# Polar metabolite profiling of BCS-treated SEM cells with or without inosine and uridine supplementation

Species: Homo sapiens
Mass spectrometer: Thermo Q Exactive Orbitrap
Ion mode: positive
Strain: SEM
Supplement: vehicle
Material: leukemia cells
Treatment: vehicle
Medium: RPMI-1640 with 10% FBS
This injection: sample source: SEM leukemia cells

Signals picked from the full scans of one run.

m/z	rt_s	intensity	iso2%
350.326	382	1.4e5	-
154.050	382	1.4e5	-
834.599	382	1.3e5	-
328.109	382	1.3e5	-
194.102	382	1.2e5	-
87.623	382	1.1e5	-
187.180	382	1.1e5	-
305.268	382	1.0e5	-
367.049	383	5.2e5	-
234.077	383	4.0e5	-
301.032	383	3.9e5	-
725.019	383	2.3e5	-
271.062	383	2.1e5	-
139.039	383	1.8e5	-
331.137	383	1.8e5	-
151.096	383	1.6e5	-
794.604	383	1.6e5	-
354.102	383	1.6e5	-
775.638	383	1.2e5	-
129.055	383	1.2e5	-
226.075	384	4.2e5	-
146.081	384	1.7e5	-
386.168	384	1.7e5	-
420.319	384	1.4e5	-
327.103	385	5.4e5	-
221.113	385	2.8e5	-
440.943	385	2.0e5	-
156.102	385	1.7e5	-
772.582	385	1.4e5	-
445.383	385	1.3e5	-
199.060	385	1.3e5	-
500.082	385	1.3e5	-
95.060	385	1.2e5	-
337.329	385	1.1e5	-
329.047	387	7.0e5	-
246.001	387	4.4e5	-
366.053	387	1.6e5	-
498.167	387	1.5e5	-
241.154	387	1.3e5	-
744.589	387	1.3e5	-
783.571	387	1.1e5	-
316.063	387	1.1e5	-
703.010	387	1.0e5	-
173.092	388	7.6e5	-
249.108	388	6.6e5	-
814.462	388	2.5e5	-
426.124	388	1.5e5	-
345.081	388	1.4e5	-
235.100	388	1.3e5	-
720.588	388	1.1e5	-
353.324	388	1.1e5	-
630.048	389	1.8e5	-
428.384	389	1.2e5	-
160.060	389	1.1e5	-
138.091	389	1.1e5	-
125.071	389	9.6e4	-
322.295	389	9.2e4	-
388.253	389	8.8e4	-
195.123	390	5.8e5	-
247.128	390	5.6e5	-
209.154	390	1.8e5	-
339.139	390	1.8e5	-
242.175	390	1.2e5	-
259.044	390	1.1e5	-
81.045	390	1.1e5	-
157.050	390	1.1e5	-
219.098	390	1.0e5	-
286.248	390	1.0e5	-
158.118	390	8.9e4	-
232.081	391	6.7e5	-
385.128	391	2.8e5	-
251.185	391	2.3e5	-
144.102	391	2.2e5	-
306.263	391	1.9e5	-
244.129	391	1.8e5	-
215.054	391	1.3e5	-
150.076	391	1.1e5	-
155.107	391	1.1e5	-
242.211	391	1.0e5	-
253.104	392	4.5e5	-
462.362	392	3.3e5	-
354.336	392	3.2e5	-
129.105	392	2.7e5	-
213.123	392	2.5e5	-
412.389	392	2.4e5	-
142.123	392	1.3e5	-
125.090	392	1.3e5	-
368.315	392	1.2e5	-
345.021	392	1.1e5	-
621.440	392	1.1e5	-
501.390	393	1.1e5	-
290.269	393	1.0e5	-
186.124	393	9.5e4	-
170.081	393	8.9e4	-
385.074	395	1.6e5	-
114.055	395	1.0e5	-
396.198	395	9.9e4	-
235.081	395	9.0e4	-
247.088	395	8.7e4	-
257.026	396	7.2e5	-
